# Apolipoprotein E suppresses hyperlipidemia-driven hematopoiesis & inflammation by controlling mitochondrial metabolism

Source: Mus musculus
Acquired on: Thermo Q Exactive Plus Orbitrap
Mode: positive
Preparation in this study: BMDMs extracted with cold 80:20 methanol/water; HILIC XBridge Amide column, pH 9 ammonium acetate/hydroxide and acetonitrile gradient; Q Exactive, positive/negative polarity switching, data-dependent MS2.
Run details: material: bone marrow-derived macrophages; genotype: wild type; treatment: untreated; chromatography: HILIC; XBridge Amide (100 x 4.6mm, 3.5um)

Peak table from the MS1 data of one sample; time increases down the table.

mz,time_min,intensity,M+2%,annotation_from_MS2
326.3780,3.75,4.0e6,-,
466.1755,3.75,3.0e6,-,
704.5219,3.75,2.9e6,-,
81.3940,3.75,2.6e6,-,
826.5947,3.75,2.6e6,-,
824.5817,3.75,2.4e6,-,
744.5531,3.75,1.7e6,-,
798.5325,3.75,1.6e6,21,
332.3312,3.77,9.1e7,3,C23H42N+
226.1650,3.77,1.1e7,-,
209.1384,3.77,8.7e6,-,
368.4250,3.77,7.6e6,-,
302.2327,3.77,3.0e6,-,
223.1541,3.77,2.0e6,-,
304.3000,3.83,1.9e6,-,C21H38N+
496.3403,3.86,6.1e6,-,LPC 16:0; C24H50NO7P [M+H]+
502.2933,3.86,4.3e6,-,
524.3717,3.86,4.1e6,-,LPC 18:0; C26H54NO7P [M+H]+
544.3406,3.86,2.0e6,-,
522.3561,3.86,1.6e6,-,
530.2885,3.86,1.6e6,-,
217.1045,4.11,8.1e6,-,
146.1651,4.11,1.7e6,-,spermidine; C7H19N3 [M+H]+
233.0785,4.17,4.1e6,7,
195.1226,4.19,6.9e7,-,
212.1491,4.19,2.2e7,-,
256.1753,4.19,1.1e7,1,
300.2013,4.19,9.3e6,2,
239.1487,4.19,8.2e6,1,
344.2274,4.19,5.9e6,2,
388.2535,4.19,3.2e6,2,
298.0965,4.19,3.1e6,-,5'-methylthioadenosine; C11H15N5O3S [M+H]+
130.1590,4.19,2.5e6,-,
192.1595,4.19,1.6e6,-,
432.2797,4.19,1.6e6,-,
123.0552,4.31,7.9e6,-,
196.1259,4.31,5.9e6,-,
122.0811,4.31,3.5e6,-,
173.0784,4.31,2.7e6,-,
189.0523,4.31,2.2e6,8,
151.0964,4.33,1.8e7,1,
83.0603,4.33,1.7e7,-,
168.1229,4.33,1.2e7,-,
101.0709,4.33,2.7e6,-,
132.1019,4.42,2.9e6,-,C6H14NO2+
144.9821,4.45,3.5e6,-,
139.9146,4.45,2.0e6,-,
83.0603,4.53,1.7e7,-,
81.0447,4.53,6.4e6,-,
81.0448,4.70,6.5e6,-,
95.0604,4.79,1.8e6,-,
239.1753,4.84,6.2e6,-,
132.1019,4.87,2.3e6,-,C6H14NO2+
170.0811,5.01,8.4e6,-,
83.0604,5.13,1.6e7,-,
79.9897,5.13,4.1e6,-,
170.0811,5.15,1.6e7,-,
132.1019,5.18,2.4e6,-,
81.0448,5.27,6.4e6,-,
208.1543,5.32,7.5e6,-,C9H22NO4+
81.0448,5.41,6.0e6,-,
79.9898,5.46,3.8e6,-,
64.0160,5.55,2.8e6,-,
202.1801,5.61,2.7e7,-,4-Hydroxy-1-(2-hydroxyethyl)-2;2;6;6-tetramethylpiperidine; C11H23NO2 [M+H]+
79.9897,5.61,4.3e6,-,
171.1492,5.61,3.5e6,-,
105.0423,5.61,2.8e6,-,
81.0448,5.69,5.7e6,-,
64.0160,5.72,2.8e6,-,
105.0424,5.84,2.0e6,-,
81.0447,6.12,3.0e6,-,
83.0603,6.15,8.3e6,-,
81.0446,6.32,3.1e6,-,
79.9896,6.41,2.6e6,-,
114.0660,6.41,2.1e6,-,
83.0602,6.44,9.5e6,-,
105.0422,6.44,2.1e6,-,
64.0159,6.52,2.7e6,-,
81.0446,6.58,3.3e6,-,
181.0281,6.58,2.9e6,-,
114.0660,6.61,1.3e7,-,
83.0602,6.61,1.0e7,-,
79.9896,6.61,2.9e6,-,
83.0603,6.80,9.7e6,-,
127.0725,6.80,1.7e6,-,
170.0809,6.83,8.9e6,-,
158.1537,6.83,8.0e6,-,
246.1696,6.83,2.7e6,3,
74.0963,6.94,3.0e6,-,
199.1802,6.94,1.8e6,-,
185.1646,6.97,2.1e6,-,
144.9820,7.18,1.6e6,-,
144.9820,7.32,3.2e6,-,
104.1065,7.35,9.7e6,-,
205.0969,7.38,3.6e6,-,Tryptophan; C11H12N2O2 [M+H]+
166.0860,7.41,2.5e7,-,C9H12NO2+
83.0603,7.41,8.1e6,-,
120.0806,7.41,2.9e6,-,
104.1027,7.41,1.9e6,-,
104.1097,7.44,2.6e6,-,
86.0963,7.44,2.0e6,-,
104.1068,7.46,4.4e8,-,
105.1101,7.46,2.5e7,-,
148.1137,7.46,5.8e6,-,
144.9820,7.52,4.9e6,-,
713.0650,7.72,1.3e7,80,
711.0680,7.72,1.1e7,-,
717.0591,7.72,5.7e6,41,
709.0711,7.72,5.7e6,-,
86.0963,7.77,3.8e6,-,
144.9820,7.83,7.6e6,41,
253.1280,7.83,1.8e6,-,
166.0861,7.86,9.8e6,-,
335.1055,7.86,6.3e6,4,
270.1546,7.86,5.7e6,-,
132.1018,7.89,1.8e8,-,
218.1385,7.89,2.7e7,1,C10H20NO4+
220.1177,7.89,2.6e7,-,
86.0963,7.89,1.1e7,-,
209.1018,7.89,1.0e7,-,
226.1282,7.89,7.5e6,-,
173.1283,7.89,2.1e6,-,
231.0836,7.91,1.6e7,-,
164.1280,7.91,3.8e6,-,
242.0996,7.91,3.8e6,-,
137.0708,7.91,3.0e6,-,
122.0811,7.91,2.9e6,-,
247.0576,7.91,2.7e6,-,
258.0736,7.91,1.9e6,-,
353.1159,8.00,6.1e6,-,
170.0810,8.00,2.8e6,-,
76.0756,8.00,2.4e6,-,
158.1174,8.03,3.4e6,-,
151.0615,8.03,1.7e6,4,
83.0603,8.05,1.2e7,-,
146.1650,8.05,8.9e6,-,spermidine; C7H19N3 [M+H]+
198.0871,8.05,7.4e6,-,
187.0574,8.05,3.2e6,-,
133.0316,8.05,2.7e6,-,
203.0313,8.05,2.3e6,6,
150.0582,8.11,3.3e7,-,Methionine; C5H11NO2S [M+H]+
181.0282,8.11,6.2e6,-,
105.0422,8.11,4.9e6,-,
165.0507,8.11,1.7e6,-,
222.0547,8.11,1.7e6,-,
96.9217,8.11,1.6e6,-,
265.1115,8.14,4.1e7,4,C12H17N4OS+
315.1658,8.14,9.4e6,1,
122.0711,8.14,3.7e6,-,
133.0316,8.14,3.2e6,4,
156.0419,8.19,8.6e6,7,
140.0680,8.19,7.2e6,-,
262.1647,8.19,3.3e6,-,
235.1649,8.19,3.2e6,-,
382.1900,8.19,2.0e6,-,
144.1017,8.19,1.9e6,-,
118.0861,8.22,1.9e8,-,
119.0894,8.22,1.1e7,-,
134.1174,8.25,2.1e7,-,
251.1963,8.25,2.3e6,-,
176.1391,8.28,4.8e7,-,
104.1069,8.28,3.0e7,-,
222.1485,8.28,2.9e6,-,
90.0549,8.30,1.7e6,-,
83.0603,8.33,1.3e7,-,
81.0447,8.33,4.0e6,-,
236.1642,8.33,1.8e6,-,
105.0422,8.36,5.2e6,-,
266.1149,8.39,2.5e6,-,
136.9400,8.44,1.8e6,-,
204.1228,8.47,2.5e8,1,
182.0810,8.47,5.1e7,-,C9H12NO3+
72.0808,8.47,7.7e6,-,
64.0159,8.47,7.5e6,-,
105.0423,8.47,5.3e6,-,
165.0545,8.47,3.4e6,-,
136.0756,8.47,3.2e6,-,
146.1650,8.50,8.2e6,-,spermidine; C7H19N3 [M+H]+
229.1544,8.50,1.8e6,-,
79.9896,8.53,1.4e7,-,
178.0239,8.55,2.9e6,-,
226.1047,8.55,2.1e6,-,
242.0786,8.58,2.3e7,6,
193.9979,8.61,1.1e7,12,
340.0552,8.61,3.5e6,-,
79.9896,8.64,5.4e7,-,
291.9746,8.64,2.0e6,-,
163.9776,8.66,2.4e7,-,
166.9506,8.69,5.4e6,12,
316.9197,8.69,4.1e6,22,
212.8699,8.69,2.7e6,-,
116.8907,8.69,2.4e6,-,
79.9896,8.72,6.3e7,10,
112.8956,8.72,4.5e7,-,
114.8930,8.72,2.3e7,-,
136.9345,8.72,1.8e6,-,
136.9400,8.75,2.2e8,15,
234.9169,8.75,1.1e8,21,
332.8936,8.75,4.5e7,27,
430.8704,8.75,9.6e6,34,
308.8492,8.75,8.2e6,57,
210.8724,8.75,5.9e6,-,
528.8477,8.75,3.9e6,39,
495.8642,8.75,3.6e6,41,
593.8407,8.75,2.0e6,48,
406.8259,8.75,1.9e6,65,
626.8232,8.75,1.6e6,-,
299.9102,8.77,2.5e7,22,
397.8869,8.77,9.2e6,33,
128.0176,8.77,6.1e6,-,
275.8659,8.77,3.7e6,-,
462.8806,8.77,2.2e6,38,
373.8425,8.77,1.9e6,-,
277.8633,8.77,1.8e6,-,
201.9335,8.80,8.9e7,15,
163.9776,8.80,4.4e7,6,
364.9035,8.80,8.5e6,25,
303.9381,8.80,2.8e6,-,
205.9614,8.83,1.5e7,13,
326.9478,8.83,4.0e6,-,
451.9622,8.83,2.0e6,-,
126.0219,8.86,1.9e8,5,
143.0484,8.86,1.6e7,4,
167.0483,8.86,1.1e7,4,
251.0364,8.86,9.6e6,8,
414.0065,8.86,3.1e6,-,
185.9596,8.88,2.8e7,-,
105.0422,8.88,1.1e7,-,
218.9430,8.88,1.1e7,13,
83.0603,8.88,9.7e6,-,
116.0705,8.88,7.4e6,-,
104.9917,8.88,6.7e6,-,
189.9875,8.88,5.8e6,-,
283.9364,8.88,3.4e6,-,
348.9296,8.88,3.4e6,-,
398.0325,8.88,1.6e6,-,
148.0037,8.91,3.8e7,-,
202.9691,8.91,2.7e7,-,
120.9662,8.91,2.0e7,-,
174.0137,8.91,1.0e7,-,
267.9627,8.91,7.5e6,-,
300.9459,8.91,4.1e6,-,
96.9217,8.91,3.7e6,-,
189.0302,8.91,3.1e6,-,
204.9674,8.91,2.0e6,-,
271.9905,8.91,1.9e6,-,
64.0159,8.94,1.0e8,-,
169.9857,8.94,4.6e7,4,
284.9721,8.94,2.3e7,7,
251.9888,8.94,2.1e7,-,
333.9915,8.94,1.5e7,-,
366.9749,8.94,9.0e6,-,
415.9946,8.94,7.6e6,-,
211.0122,8.94,7.1e6,-,
497.9979,8.94,5.6e6,-,
448.9780,8.94,5.1e6,-,
256.0168,8.94,4.8e6,-,
122.0811,8.94,4.0e6,-,
338.0194,8.94,3.2e6,-,
260.9279,8.94,3.0e6,-,
530.9813,8.94,2.3e6,-,
215.0401,8.94,2.1e6,-,
160.0343,8.94,1.7e6,-,
612.9832,8.94,1.7e6,-,
420.0228,8.94,1.7e6,-,
64.0159,8.97,1.3e8,-,
80.9478,8.97,1.1e7,-,
135.0028,8.97,5.4e6,-,
580.0005,8.97,3.5e6,-,
82.9448,8.97,3.3e6,-,
121.9743,8.97,3.0e6,-,
662.0028,8.97,2.4e6,-,
744.0055,8.97,1.8e6,-,
244.9539,8.99,3.5e7,29,
326.9567,8.99,1.4e7,33,
408.9597,8.99,1.1e7,29,
162.9508,8.99,1.0e7,-,
490.9629,8.99,7.4e6,-,
186.9863,8.99,3.2e6,-,
164.9479,8.99,3.2e6,-,
299.0086,8.99,2.4e6,-,
492.9597,8.99,2.4e6,-,
254.9829,8.99,2.3e6,-,
104.9877,8.99,2.0e6,-,
269.0135,9.05,2.5e6,-,
105.9955,9.07,5.6e6,-,
572.9656,9.07,5.3e6,29,
654.9683,9.07,3.0e6,-,
736.9708,9.07,2.9e6,-,
818.9732,9.07,1.8e6,-,
64.0159,9.13,2.3e8,-,
515.0075,9.13,1.2e8,-,
105.0422,9.16,1.2e8,-,
165.0134,9.16,4.0e6,-,
556.0084,9.21,1.8e6,-,
64.0159,9.24,2.2e8,-,
186.9871,9.24,3.5e6,-,
638.5126,9.24,2.3e6,-,
597.0101,9.26,8.0e7,-,
679.0118,9.26,6.0e7,4,
516.0108,9.26,1.6e7,-,
66.3336,9.26,3.2e6,-,
843.5187,9.26,3.2e6,-,
75.4450,9.26,2.2e6,-,
146.0188,9.29,7.8e7,-,
761.0144,9.29,4.2e7,-,
843.0172,9.29,2.9e7,6,
720.0135,9.29,1.0e7,-,
802.0163,9.29,8.5e6,-,
884.0190,9.29,4.9e6,-,
435.0089,9.29,4.4e6,-,
802.5180,9.29,3.9e6,-,
761.5159,9.29,3.9e6,-,
64.0159,9.40,2.4e8,-,
104.9885,9.40,1.8e6,-,
789.9904,9.40,1.6e6,-,
146.0188,9.43,7.2e7,-,
763.0195,9.43,2.1e6,-,
638.0109,9.45,6.6e6,-,
720.5153,9.45,3.4e6,-,
105.0423,9.48,1.3e8,-,
64.0159,9.51,2.3e8,-,
679.5136,9.56,2.6e6,-,
104.9885,9.59,1.8e6,-,
79.9897,9.64,4.3e6,-,
104.9960,9.64,1.8e6,-,
64.0159,9.67,2.2e8,-,
64.0160,9.78,2.0e8,-,
134.0188,9.81,1.2e7,-,
298.0247,9.81,8.9e6,-,
216.0219,9.81,4.7e6,-,
120.9662,9.81,2.4e6,-,
64.0159,9.83,2.2e8,-,
202.9691,9.83,5.4e6,-,
380.0277,9.83,4.4e6,-,
462.0309,9.83,3.9e6,-,
544.0342,9.83,3.4e6,-,
162.1124,9.83,2.7e6,-,C7H16NO3+
626.0360,9.83,2.6e6,-,
104.9885,9.83,2.1e6,-,
530.9814,9.83,2.1e6,-,
284.9721,9.86,8.8e6,8,
154.0586,9.86,5.0e6,-,
366.9750,9.86,4.6e6,7,
184.0945,9.86,4.5e6,-,
200.0682,9.86,3.2e6,8,
90.0549,9.86,3.1e6,-,
448.9782,9.86,3.0e6,-,
176.0406,9.86,2.5e6,-,
132.0767,9.86,2.4e6,-,
708.0383,9.86,2.3e6,-,
268.9790,9.86,1.8e6,-,
186.9884,9.89,3.5e6,-,
186.9918,9.94,6.4e6,-,
410.0384,9.94,1.7e6,-,
164.0293,9.97,4.0e6,-,
328.0354,9.97,2.7e6,-,
246.0323,9.97,2.3e6,-,
186.9870,10.00,3.3e6,-,
105.9958,10.05,6.4e6,-,
351.0011,10.08,2.5e8,-,
146.0188,10.08,7.9e7,-,
188.9994,10.11,3.5e6,-,
64.0159,10.16,2.0e8,-,
268.9866,10.16,4.4e6,-,
186.9869,10.16,4.1e6,-,
350.9832,10.16,1.9e6,-,
105.0423,10.19,1.1e8,-,
352.0045,10.19,2.2e7,-,
228.0218,10.21,1.1e7,-,
268.9925,10.24,9.2e6,-,
271.0025,10.24,5.7e6,-,
216.0219,10.27,1.7e6,-,
64.0160,10.30,1.9e8,-,
284.0093,10.30,3.7e6,-,
202.0062,10.30,2.1e6,-,
298.0246,10.30,1.9e6,-,
448.0150,10.30,1.8e6,-,
530.0181,10.30,1.8e6,-,
120.0032,10.32,2.9e6,-,
366.0119,10.32,1.9e6,-,
146.0188,10.38,7.4e7,-,
128.9534,10.38,1.7e6,-,
186.9875,10.40,3.6e6,-,
187.0045,10.40,2.1e6,-,
296.0658,10.43,7.1e6,5,
130.0499,10.43,2.5e6,-,
191.0401,10.46,2.3e7,-,
355.0461,10.46,1.1e7,-,
273.0433,10.46,1.1e7,-,
444.0978,10.46,7.8e6,-,
683.0568,10.46,4.0e6,17,
847.0620,10.46,2.3e6,18,
280.0919,10.49,7.6e7,1,
104.1070,10.49,4.1e7,-,
362.0947,10.49,2.4e7,2,
537.1947,10.49,1.1e7,4,
147.0764,10.49,1.1e7,-,C5H10N2O3 [M+H]+
258.1101,10.49,9.8e6,-,
437.0492,10.49,8.3e6,-,
